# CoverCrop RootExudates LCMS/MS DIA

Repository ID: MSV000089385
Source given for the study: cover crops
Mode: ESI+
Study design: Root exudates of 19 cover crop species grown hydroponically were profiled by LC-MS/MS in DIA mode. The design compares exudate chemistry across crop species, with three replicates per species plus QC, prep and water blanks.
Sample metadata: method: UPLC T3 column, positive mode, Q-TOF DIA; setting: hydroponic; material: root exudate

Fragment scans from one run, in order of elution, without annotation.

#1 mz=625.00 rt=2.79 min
84.960 [338],
97.969 [92],
112.112 [182],
201.047 [221],
261.132 [999],
262.135 [113],
273.095 [173],
275.111 [248],
279.094 [249],
393.249 [93]

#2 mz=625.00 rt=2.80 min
84.960 [303],
97.969 [83],
112.113 [145],
201.048 [226],
261.131 [999],
262.134 [117],
273.094 [170],
275.111 [282],
279.094 [230],
393.249 [90]

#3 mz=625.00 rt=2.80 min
84.960 [280],
97.969 [86],
112.113 [115],
201.047 [191],
261.132 [999],
262.135 [126],
273.096 [208],
275.111 [364],
279.094 [185],
393.248 [102]

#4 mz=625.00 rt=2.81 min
84.960 [236],
97.970 [72],
112.112 [80],
201.047 [156],
261.131 [999],
262.134 [113],
273.096 [215],
275.111 [431],
279.095 [187],
393.247 [86]

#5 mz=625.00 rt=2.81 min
84.960 [227],
201.046 [165],
217.105 [77],
261.131 [999],
262.135 [119],
273.095 [222],
275.111 [410],
279.094 [183],
297.092 [75],
393.247 [83]

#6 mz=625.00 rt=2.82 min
84.960 [227],
97.969 [67],
201.047 [173],
261.132 [999],
262.135 [114],
273.095 [179],
275.110 [316],
279.094 [198],
393.247 [80],
407.095 [70]

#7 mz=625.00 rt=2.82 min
84.960 [198],
97.969 [60],
112.113 [60],
201.047 [136],
261.132 [999],
262.135 [118],
273.095 [138],
275.111 [200],
279.094 [145],
393.247 [91]

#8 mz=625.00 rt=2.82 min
84.960 [186],
201.047 [146],
261.131 [999],
262.134 [107],
273.095 [101],
275.111 [96],
279.094 [152],
281.147 [54],
347.130 [65],
393.248 [88]

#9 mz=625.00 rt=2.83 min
84.960 [155],
97.969 [48],
112.113 [42],
201.047 [118],
261.131 [999],
262.135 [115],
273.095 [60],
279.094 [117],
281.147 [55],
393.247 [70]

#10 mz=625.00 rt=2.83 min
84.960 [124],
97.969 [35],
112.113 [35],
201.047 [91],
261.131 [999],
262.134 [109],
273.095 [44],
279.094 [96],
281.148 [47],
393.247 [52]

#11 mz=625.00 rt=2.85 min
84.960 [111],
97.969 [33],
201.046 [69],
261.131 [999],
261.295 [30],
262.135 [113],
273.094 [49],
279.093 [69],
281.148 [49],
393.248 [51]

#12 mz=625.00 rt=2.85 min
84.960 [162],
112.112 [42],
114.093 [45],
201.046 [118],
261.131 [999],
262.135 [118],
273.094 [89],
279.093 [117],
281.148 [78],
393.248 [96]

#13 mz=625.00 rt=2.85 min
84.960 [284],
97.969 [78],
114.092 [68],
201.047 [196],
261.132 [999],
262.135 [93],
273.095 [140],
279.094 [212],
281.148 [156],
393.248 [165]

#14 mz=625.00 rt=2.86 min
84.961 [632],
97.970 [173],
112.113 [153],
114.092 [198],
201.047 [421],
261.132 [999],
273.095 [251],
279.094 [436],
281.148 [426],
393.248 [407]

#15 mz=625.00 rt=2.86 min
84.960 [999],
97.969 [295],
112.112 [289],
114.092 [316],
201.046 [730],
261.131 [822],
273.094 [308],
279.094 [838],
281.148 [828],
393.248 [871]

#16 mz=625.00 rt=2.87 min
84.960 [999],
97.968 [298],
112.112 [282],
114.092 [414],
201.047 [801],
261.131 [434],
279.094 [845],
281.148 [918],
393.247 [919],
407.191 [284]

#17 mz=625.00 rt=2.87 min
84.960 [999],
97.969 [321],
112.111 [259],
114.092 [329],
201.047 [772],
279.094 [772],
281.148 [802],
393.248 [952],
407.190 [287],
436.253 [284]

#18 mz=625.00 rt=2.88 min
84.960 [964],
97.969 [327],
112.112 [282],
114.092 [318],
201.047 [668],
279.094 [683],
281.147 [689],
393.247 [999],
436.253 [281],
499.142 [254]

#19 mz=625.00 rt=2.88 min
84.960 [903],
97.969 [278],
112.112 [341],
114.092 [246],
201.046 [714],
279.094 [751],
281.148 [816],
393.248 [999],
407.189 [217],
499.143 [251]

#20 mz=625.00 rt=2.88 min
84.960 [805],
97.970 [280],
112.112 [303],
114.092 [260],
201.047 [561],
204.980 [225],
279.093 [704],
281.147 [936],
393.247 [999],
499.144 [296]

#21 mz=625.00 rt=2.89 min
84.960 [741],
97.969 [228],
112.113 [250],
201.047 [503],
204.981 [231],
279.094 [575],
281.148 [999],
393.247 [847],
499.142 [358],
557.185 [331]

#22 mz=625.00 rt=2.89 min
84.960 [723],
114.092 [249],
201.047 [597],
204.981 [357],
279.094 [544],
281.147 [999],
331.101 [299],
393.247 [912],
499.143 [599],
557.184 [530]

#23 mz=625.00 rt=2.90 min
84.960 [764],
201.046 [548],
204.980 [462],
273.095 [307],
279.093 [576],
281.147 [872],
331.100 [523],
393.247 [999],
499.143 [984],
557.184 [757]

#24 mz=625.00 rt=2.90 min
84.960 [631],
201.047 [527],
204.981 [555],
273.094 [330],
279.094 [538],
281.147 [569],
331.100 [519],
393.247 [862],
499.143 [999],
557.184 [559]

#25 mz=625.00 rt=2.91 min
84.960 [689],
201.047 [603],
204.981 [686],
273.095 [448],
279.093 [593],
281.147 [387],
331.100 [395],
393.248 [999],
499.142 [960],
557.184 [383]

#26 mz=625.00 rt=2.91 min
84.960 [694],
201.047 [563],
204.982 [630],
273.095 [595],
279.093 [586],
281.147 [305],
331.100 [265],
393.247 [999],
499.142 [582],
557.184 [245]

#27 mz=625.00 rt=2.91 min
84.960 [701],
97.969 [243],
112.112 [208],
201.047 [535],
204.981 [440],
273.095 [641],
279.094 [609],
281.147 [242],
393.248 [999],
499.144 [335]

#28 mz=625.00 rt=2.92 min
84.960 [719],
97.969 [187],
112.112 [199],
201.047 [514],
204.982 [274],
273.095 [512],
279.094 [571],
281.148 [263],
393.247 [999],
394.250 [198]

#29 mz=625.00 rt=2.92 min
84.960 [679],
96.045 [182],
97.969 [217],
112.113 [202],
201.046 [493],
273.094 [368],
279.094 [515],
281.148 [188],
393.248 [999],
394.250 [182]

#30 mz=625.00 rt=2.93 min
84.960 [650],
96.045 [207],
97.969 [188],
112.113 [216],
140.069 [158],
201.047 [463],
273.095 [291],
279.094 [540],
393.248 [999],
394.251 [204]

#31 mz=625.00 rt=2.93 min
84.960 [751],
96.045 [175],
97.969 [225],
112.112 [175],
140.068 [162],
201.047 [457],
273.095 [217],
279.094 [539],
393.248 [999],
394.251 [176]

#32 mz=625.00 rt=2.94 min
84.960 [710],
96.045 [166],
96.962 [164],
97.969 [216],
140.069 [188],
147.045 [173],
201.047 [548],
279.094 [579],
393.247 [999],
394.251 [180]

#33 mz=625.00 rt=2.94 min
84.960 [821],
97.969 [236],
112.112 [189],
140.069 [190],
147.044 [207],
201.047 [542],
273.094 [157],
279.094 [609],
393.247 [999],
394.250 [186]

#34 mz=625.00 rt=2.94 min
84.960 [821],
96.961 [173],
97.970 [246],
112.112 [170],
127.098 [201],
147.045 [349],
201.046 [480],
279.094 [549],
393.247 [999],
394.252 [221]

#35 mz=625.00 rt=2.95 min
84.960 [864],
97.969 [259],
127.098 [289],
140.069 [218],
147.044 [412],
201.047 [572],
279.094 [562],
294.180 [207],
393.247 [999],
425.179 [198]

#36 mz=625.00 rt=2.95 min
84.960 [912],
97.969 [237],
127.098 [287],
140.069 [233],
147.044 [445],
201.047 [538],
279.094 [658],
294.180 [237],
388.197 [187],
393.247 [999]

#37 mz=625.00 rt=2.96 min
84.960 [872],
96.961 [213],
97.969 [240],
127.098 [282],
147.044 [445],
201.047 [600],
279.094 [645],
281.148 [197],
388.196 [244],
393.247 [999]

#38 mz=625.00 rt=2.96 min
84.960 [889],
97.968 [231],
112.113 [226],
127.098 [207],
147.044 [402],
201.046 [632],
279.094 [675],
281.148 [239],
388.197 [264],
393.247 [999]

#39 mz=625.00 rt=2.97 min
84.960 [974],
97.969 [267],
112.112 [217],
140.068 [222],
147.045 [337],
201.047 [658],
279.094 [638],
281.148 [268],
388.197 [359],
393.248 [999]

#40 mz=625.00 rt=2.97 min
84.960 [980],
97.969 [277],
112.113 [218],
147.045 [334],
201.046 [588],
279.095 [695],
281.147 [234],
366.201 [233],
388.198 [396],
393.247 [999]

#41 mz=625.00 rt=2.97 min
84.960 [946],
97.969 [249],
112.112 [228],
147.044 [335],
201.047 [632],
279.093 [749],
281.148 [320],
366.200 [268],
388.198 [505],
393.248 [999]

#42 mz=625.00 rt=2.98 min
84.960 [982],
97.969 [263],
147.045 [356],
201.046 [649],
279.094 [706],
281.147 [547],
366.201 [316],
370.186 [249],
388.197 [543],
393.247 [999]

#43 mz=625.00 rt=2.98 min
84.960 [999],
97.969 [258],
114.093 [286],
147.045 [357],
201.047 [640],
279.094 [823],
281.146 [651],
366.198 [257],
388.196 [602],
393.247 [962]

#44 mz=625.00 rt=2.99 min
84.960 [999],
97.969 [284],
147.044 [433],
201.047 [628],
279.094 [609],
281.148 [763],
319.138 [241],
370.187 [327],
388.197 [617],
393.247 [946]

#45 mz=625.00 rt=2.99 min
84.960 [943],
147.044 [503],
201.047 [568],
279.093 [686],
281.147 [627],
345.152 [284],
366.200 [293],
370.186 [287],
388.196 [569],
393.247 [999]

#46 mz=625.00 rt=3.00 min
84.960 [866],
147.044 [642],
201.047 [704],
279.094 [718],
281.147 [424],
305.158 [278],
319.135 [262],
366.199 [266],
388.196 [526],
393.247 [999]

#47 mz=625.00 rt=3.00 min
84.960 [856],
97.969 [246],
147.045 [926],
201.047 [573],
279.095 [579],
281.148 [258],
305.158 [283],
319.137 [277],
388.197 [374],
393.248 [999]

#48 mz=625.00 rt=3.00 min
84.960 [732],
97.970 [204],
147.044 [999],
201.047 [412],
277.166 [218],
279.094 [458],
305.157 [266],
319.135 [270],
388.197 [267],
393.247 [812]

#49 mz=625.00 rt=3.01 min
84.960 [645],
94.028 [182],
97.969 [179],
147.044 [999],
201.046 [434],
277.166 [186],
279.094 [459],
305.158 [249],
319.136 [240],
393.247 [813]

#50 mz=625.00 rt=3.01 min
84.960 [731],
94.029 [349],
122.023 [212],
138.056 [211],
147.045 [977],
201.047 [474],
279.093 [457],
305.157 [339],
319.137 [315],
393.247 [999]

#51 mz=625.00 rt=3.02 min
84.960 [623],
94.029 [308],
97.969 [193],
122.024 [250],
147.045 [616],
201.047 [427],
279.094 [446],
305.157 [380],
319.137 [317],
393.247 [999]

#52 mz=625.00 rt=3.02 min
84.960 [627],
94.029 [348],
122.024 [208],
138.055 [182],
147.044 [430],
201.047 [456],
279.095 [483],
305.157 [460],
319.137 [367],
393.248 [999]

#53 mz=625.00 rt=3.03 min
84.960 [635],
94.029 [225],
138.055 [235],
147.044 [238],
201.047 [396],
279.094 [448],
305.157 [559],
319.137 [341],
393.247 [999],
394.251 [179]

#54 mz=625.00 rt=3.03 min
84.960 [586],
97.969 [152],
138.055 [231],
140.068 [177],
201.046 [363],
279.093 [369],
305.158 [655],
319.137 [341],
393.246 [999],
394.250 [160]

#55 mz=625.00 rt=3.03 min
84.960 [546],
97.969 [147],
138.055 [270],
140.069 [169],
201.046 [348],
279.093 [384],
305.157 [686],
319.137 [329],
393.247 [999],
394.250 [212]

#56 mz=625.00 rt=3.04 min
84.960 [529],
97.969 [143],
112.112 [149],
138.055 [248],
201.047 [336],
279.094 [408],
305.157 [831],
319.137 [334],
393.247 [999],
394.250 [193]

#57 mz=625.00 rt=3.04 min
84.960 [488],
112.113 [156],
138.056 [215],
140.069 [145],
201.047 [350],
279.094 [404],
305.158 [959],
319.137 [335],
393.247 [999],
394.250 [197]

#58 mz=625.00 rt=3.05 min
84.960 [460],
112.113 [145],
138.054 [141],
140.068 [130],
201.047 [378],
279.094 [342],
305.158 [999],
319.136 [326],
393.247 [908],
394.250 [190]

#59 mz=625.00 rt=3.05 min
84.960 [408],
97.970 [119],
112.112 [115],
201.047 [242],
279.094 [264],
305.157 [999],
306.161 [131],
319.137 [340],
393.247 [732],
394.250 [135]

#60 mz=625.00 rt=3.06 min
84.960 [366],
97.969 [109],
112.113 [114],
201.046 [245],
279.094 [259],
305.157 [999],
306.162 [125],
319.137 [321],
393.247 [675],
394.249 [116]

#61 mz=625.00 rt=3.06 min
84.960 [318],
97.969 [91],
112.113 [111],
201.047 [260],
279.094 [275],
305.158 [999],
306.161 [132],
319.137 [239],
393.247 [534],
394.250 [123]

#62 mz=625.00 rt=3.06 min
84.960 [282],
112.112 [106],
201.047 [212],
279.094 [223],
305.158 [999],
306.162 [131],
319.137 [184],
393.246 [510],
394.251 [90],
451.215 [97]

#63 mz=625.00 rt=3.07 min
84.960 [268],
112.112 [104],
201.047 [170],
279.094 [175],
305.157 [999],
306.161 [122],
319.136 [144],
393.246 [438],
394.248 [82],
451.123 [100]

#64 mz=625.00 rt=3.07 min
84.960 [245],
112.113 [100],
201.046 [162],
279.094 [180],
305.157 [999],
306.162 [117],
319.136 [129],
393.247 [449],
394.250 [91],
451.122 [118]

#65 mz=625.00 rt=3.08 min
84.960 [241],
112.113 [92],
201.046 [148],
279.094 [176],
305.158 [999],
306.161 [112],
319.136 [114],
393.247 [425],
451.122 [136],
485.162 [92]

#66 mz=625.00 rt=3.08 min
84.960 [224],
201.047 [149],
279.093 [172],
305.158 [999],
306.160 [121],
319.137 [108],
393.247 [410],
394.250 [79],
451.122 [99],
485.162 [118]

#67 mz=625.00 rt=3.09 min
84.960 [198],
130.051 [87],
201.046 [142],
279.094 [154],
305.158 [999],
306.160 [114],
319.136 [105],
393.247 [394],
394.250 [80],
485.163 [135]

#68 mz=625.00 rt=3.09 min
84.960 [204],
112.112 [76],
130.049 [81],
201.047 [148],
279.094 [159],
305.157 [999],
306.162 [131],
319.137 [114],
393.247 [427],
485.164 [128]

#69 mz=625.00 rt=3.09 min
84.960 [205],
130.050 [95],
201.047 [129],
279.094 [157],
305.158 [999],
306.162 [124],
319.136 [119],
393.247 [404],
394.250 [73],
485.164 [88]

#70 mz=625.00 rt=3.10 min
84.960 [198],
112.112 [72],
130.050 [69],
201.046 [116],
279.094 [142],
305.157 [999],
306.161 [132],
319.136 [127],
393.247 [443],
394.251 [96]

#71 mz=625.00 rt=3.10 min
84.960 [181],
112.113 [70],
201.047 [130],
279.094 [134],
305.158 [999],
306.162 [122],
319.137 [136],
393.247 [485],
394.251 [94],
451.215 [61]

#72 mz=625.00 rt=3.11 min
84.960 [174],
112.113 [78],
201.047 [95],
279.094 [116],
305.158 [999],
306.161 [132],
319.137 [120],
333.117 [64],
393.247 [464],
394.250 [83]

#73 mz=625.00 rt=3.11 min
84.960 [168],
112.113 [78],
201.047 [109],
279.094 [126],
305.157 [999],
306.161 [125],
319.136 [110],
333.116 [84],
393.247 [476],
394.250 [99]

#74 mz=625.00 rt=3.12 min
84.960 [158],
112.113 [68],
201.046 [108],
279.094 [117],
305.158 [999],
306.161 [122],
319.137 [115],
333.117 [97],
393.247 [507],
394.250 [110]

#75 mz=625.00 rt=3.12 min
84.960 [135],
201.047 [104],
273.122 [69],
279.093 [115],
305.157 [999],
306.161 [116],
319.137 [140],
333.116 [71],
393.247 [504],
394.251 [105]

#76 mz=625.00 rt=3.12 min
84.960 [128],
130.159 [96],
201.047 [96],
261.131 [59],
279.094 [113],
305.157 [999],
306.161 [128],
319.136 [206],
393.247 [563],
394.249 [114]

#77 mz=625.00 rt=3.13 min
84.960 [117],
130.159 [107],
201.047 [97],
261.132 [73],
279.094 [105],
305.158 [999],
306.161 [128],
319.137 [260],
393.247 [582],
394.249 [120]

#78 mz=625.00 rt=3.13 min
84.960 [117],
130.159 [97],
201.047 [80],
261.131 [70],
279.094 [98],
305.157 [999],
306.161 [128],
319.137 [253],
393.247 [633],
394.250 [113]

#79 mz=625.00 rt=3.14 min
84.960 [92],
130.159 [65],
201.047 [69],
261.131 [40],
279.094 [71],
305.158 [999],
306.161 [118],
319.137 [160],
393.247 [653],
394.251 [129]

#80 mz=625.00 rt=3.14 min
84.960 [66],
130.159 [37],
138.067 [29],
201.047 [42],
279.095 [52],
305.158 [999],
306.162 [127],
319.137 [84],
393.247 [631],
394.251 [116]

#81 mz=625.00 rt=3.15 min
84.960 [54],
138.066 [30],
201.046 [39],
279.094 [41],
305.157 [999],
305.335 [31],
306.161 [122],
319.137 [32],
393.247 [558],
394.250 [107]

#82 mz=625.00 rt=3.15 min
84.960 [57],
138.066 [36],
201.046 [36],
279.094 [41],
305.158 [999],
305.335 [32],
306.161 [116],
321.125 [23],
393.247 [548],
394.250 [108]

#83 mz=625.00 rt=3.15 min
84.960 [74],
138.067 [61],
195.089 [30],
201.047 [52],
274.116 [45],
279.094 [56],
305.157 [999],
306.161 [133],
393.248 [648],
394.250 [133]

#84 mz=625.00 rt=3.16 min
84.960 [128],
112.112 [46],
138.066 [78],
201.047 [77],
274.117 [95],
279.094 [87],
305.158 [990],
306.161 [130],
393.248 [999],
394.250 [197]

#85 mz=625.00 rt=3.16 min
84.960 [117],
112.112 [47],
138.066 [47],
201.047 [77],
274.117 [103],
279.094 [84],
305.157 [447],
306.161 [56],
393.247 [999],
394.250 [195]

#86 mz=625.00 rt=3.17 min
84.960 [83],
112.112 [40],
114.092 [30],
201.047 [64],
274.117 [85],
279.094 [63],
305.158 [165],
306.162 [25],
393.247 [999],
394.251 [196]

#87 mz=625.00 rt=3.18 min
84.960 [91],
112.112 [40],
114.091 [34],
201.047 [54],
227.176 [28],
274.116 [105],
279.094 [58],
305.157 [32],
393.247 [999],
394.251 [183]

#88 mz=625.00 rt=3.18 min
84.960 [134],
112.112 [50],
114.091 [50],
140.068 [28],
193.097 [37],
201.046 [86],
274.116 [166],
279.094 [98],
393.247 [999],
394.250 [198]

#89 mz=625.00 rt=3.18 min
84.960 [199],
97.969 [60],
112.112 [78],
114.092 [71],
193.098 [59],
201.047 [142],
274.117 [311],
279.093 [148],
393.247 [999],
394.250 [182]

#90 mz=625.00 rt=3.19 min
84.960 [329],
97.969 [111],
112.113 [175],
114.092 [107],
193.097 [123],
201.047 [227],
274.117 [560],
279.094 [225],
393.247 [999],
394.250 [186]

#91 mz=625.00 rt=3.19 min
84.960 [550],
97.969 [139],
112.112 [246],
114.092 [190],
193.097 [200],
201.047 [361],
274.117 [999],
279.094 [412],
393.247 [836],
394.250 [165]

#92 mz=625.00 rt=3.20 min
84.960 [531],
97.969 [142],
112.112 [325],
114.092 [145],
193.099 [202],
201.047 [310],
274.117 [999],
279.094 [338],
392.216 [131],
393.247 [516]

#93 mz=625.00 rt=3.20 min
84.960 [445],
97.969 [132],
112.112 [395],
114.092 [141],
140.069 [132],
193.098 [195],
201.047 [318],
274.117 [999],
279.094 [362],
393.247 [365]

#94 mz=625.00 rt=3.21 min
84.960 [480],
112.113 [458],
114.092 [164],
140.069 [127],
193.097 [158],
201.047 [318],
274.117 [999],
279.094 [365],
392.216 [160],
393.247 [318]

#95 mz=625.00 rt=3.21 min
84.960 [510],
112.113 [438],
114.092 [160],
193.097 [198],
201.047 [307],
274.117 [999],
275.121 [153],
279.094 [383],
392.216 [168],
393.246 [344]

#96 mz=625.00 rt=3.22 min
84.960 [503],
112.112 [333],
114.092 [163],
193.097 [204],
201.046 [306],
274.117 [999],
279.094 [350],
380.216 [155],
392.217 [169],
393.247 [355]

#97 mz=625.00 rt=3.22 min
84.960 [497],
112.113 [262],
114.092 [161],
193.098 [212],
201.046 [337],
274.117 [999],
279.094 [402],
380.217 [223],
392.216 [178],
393.246 [339]

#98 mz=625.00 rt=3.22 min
84.960 [424],
112.112 [189],
114.092 [178],
193.098 [216],
201.047 [252],
274.117 [999],
279.093 [299],
380.216 [234],
392.217 [206],
393.246 [348]

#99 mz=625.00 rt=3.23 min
84.960 [339],
114.092 [144],
193.098 [197],
201.047 [208],
274.117 [999],
275.122 [141],
279.094 [206],
380.214 [191],
392.216 [202],
393.246 [259]

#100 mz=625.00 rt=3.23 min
84.960 [214],
114.092 [128],
193.097 [185],
201.047 [139],
274.117 [999],
275.122 [147],
279.094 [162],
380.216 [101],
392.217 [185],
393.245 [187]
